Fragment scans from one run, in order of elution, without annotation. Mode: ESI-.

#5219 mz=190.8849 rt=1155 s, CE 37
peak_mz,abundance
69.557,0.040
140.300,0.039
167.983,0.040
174.890,0.410
190.885,1.000

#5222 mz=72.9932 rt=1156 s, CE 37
peak_mz,abundance
52.611,0.498
57.293,0.526
71.180,0.570
72.993,1.000

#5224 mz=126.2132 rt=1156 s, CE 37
peak_mz,abundance
54.275,0.236
54.561,0.208
59.510,0.251
61.646,0.267
62.537,0.245
69.059,0.247
88.188,0.306
126.215,1.000

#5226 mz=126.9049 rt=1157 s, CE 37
peak_mz,abundance
126.905,1.000

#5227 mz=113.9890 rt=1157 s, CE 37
peak_mz,abundance
57.285,0.949
62.907,0.945
96.028,0.959
108.426,1.000

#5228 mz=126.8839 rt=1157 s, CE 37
peak_mz,abundance
126.905,1.000

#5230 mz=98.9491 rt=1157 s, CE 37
peak_mz,abundance
82.954,0.050
98.949,1.000

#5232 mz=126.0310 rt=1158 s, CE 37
peak_mz,abundance
72.365,0.875
85.825,1.000

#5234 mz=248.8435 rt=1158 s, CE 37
peak_mz,abundance
98.949,1.000
112.986,0.061
126.905,0.098
248.844,0.143

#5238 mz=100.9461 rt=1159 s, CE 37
peak_mz,abundance
84.951,0.042
100.946,1.000

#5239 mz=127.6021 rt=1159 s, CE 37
peak_mz,abundance
71.444,0.614
72.419,1.000
121.434,0.619

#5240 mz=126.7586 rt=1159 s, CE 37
peak_mz,abundance
126.905,1.000

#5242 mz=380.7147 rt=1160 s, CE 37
peak_mz,abundance
126.905,1.000
380.715,0.122

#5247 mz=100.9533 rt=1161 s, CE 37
peak_mz,abundance
71.066,0.246
84.951,1.000

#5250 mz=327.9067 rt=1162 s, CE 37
peak_mz,abundance
126.905,1.000

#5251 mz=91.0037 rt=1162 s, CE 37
peak_mz,abundance
72.574,1.000

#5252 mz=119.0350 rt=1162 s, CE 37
peak_mz,abundance
73.288,0.871
75.009,0.855
76.672,0.670
79.496,0.750
91.161,0.808
119.036,1.000

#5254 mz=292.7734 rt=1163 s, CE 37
peak_mz,abundance
71.062,0.039
126.905,1.000
292.773,0.340

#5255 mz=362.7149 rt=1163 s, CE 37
peak_mz,abundance
118.899,0.103
126.905,1.000
134.121,0.114
362.715,0.817

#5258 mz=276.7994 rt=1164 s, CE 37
peak_mz,abundance
126.905,1.000
276.800,0.781

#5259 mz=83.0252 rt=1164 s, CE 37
peak_mz,abundance
67.074,0.059
67.355,0.054
70.721,0.065
71.497,0.065
71.709,0.061
72.038,0.205
73.302,0.059
83.025,1.000

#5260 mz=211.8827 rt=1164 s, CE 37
peak_mz,abundance
72.898,0.032
92.018,0.031
126.905,1.000
211.884,0.053

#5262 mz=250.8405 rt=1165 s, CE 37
peak_mz,abundance
100.946,1.000
126.905,0.117
250.841,0.120

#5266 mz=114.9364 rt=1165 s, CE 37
peak_mz,abundance
54.087,0.038
58.911,0.044
63.165,0.042
63.537,0.050
87.274,0.045
114.936,1.000

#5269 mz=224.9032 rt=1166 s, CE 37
peak_mz,abundance
126.905,1.000

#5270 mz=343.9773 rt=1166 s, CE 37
peak_mz,abundance
70.169,0.173
98.949,1.000
124.730,0.189
152.139,0.158
182.076,0.157

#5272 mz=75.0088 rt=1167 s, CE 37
peak_mz,abundance
72.993,0.064
75.009,1.000

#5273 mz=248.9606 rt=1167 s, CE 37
peak_mz,abundance
98.949,1.000
112.986,0.070
126.905,0.104

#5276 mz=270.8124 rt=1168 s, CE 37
peak_mz,abundance
71.994,0.028
126.905,1.000

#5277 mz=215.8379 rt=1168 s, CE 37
peak_mz,abundance
54.150,0.025
61.904,0.026
62.402,0.020
70.451,0.024
72.291,0.043
94.449,0.018
99.677,0.018
100.613,0.019
107.466,0.019
126.905,0.490
171.238,0.021
215.838,1.000

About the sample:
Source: Mus musculus
Instrument: Thermo Q Exactive Plus Orbitrap
Study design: Primary hepatocytes from GLS2 knockout and wild-type mice were compared after a glutamine-free period and 60 min of glutamine resupply. The aim was to find metabolite features altered by GLS2 loss and to test a retention time prediction model for identifying them.
Run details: time: 60 min after glutamine; treatment: 5 mM glutamine resupply after glutamine-free medium; material: primary hepatocytes; genotype: wild type; chromatography: Other; HILICpak VT50 2D column (150 mm x 2.0 mm, 5 µm particle size, Shodex, Japan)
Project: GLS2KO vs WT mouse hepatocytes
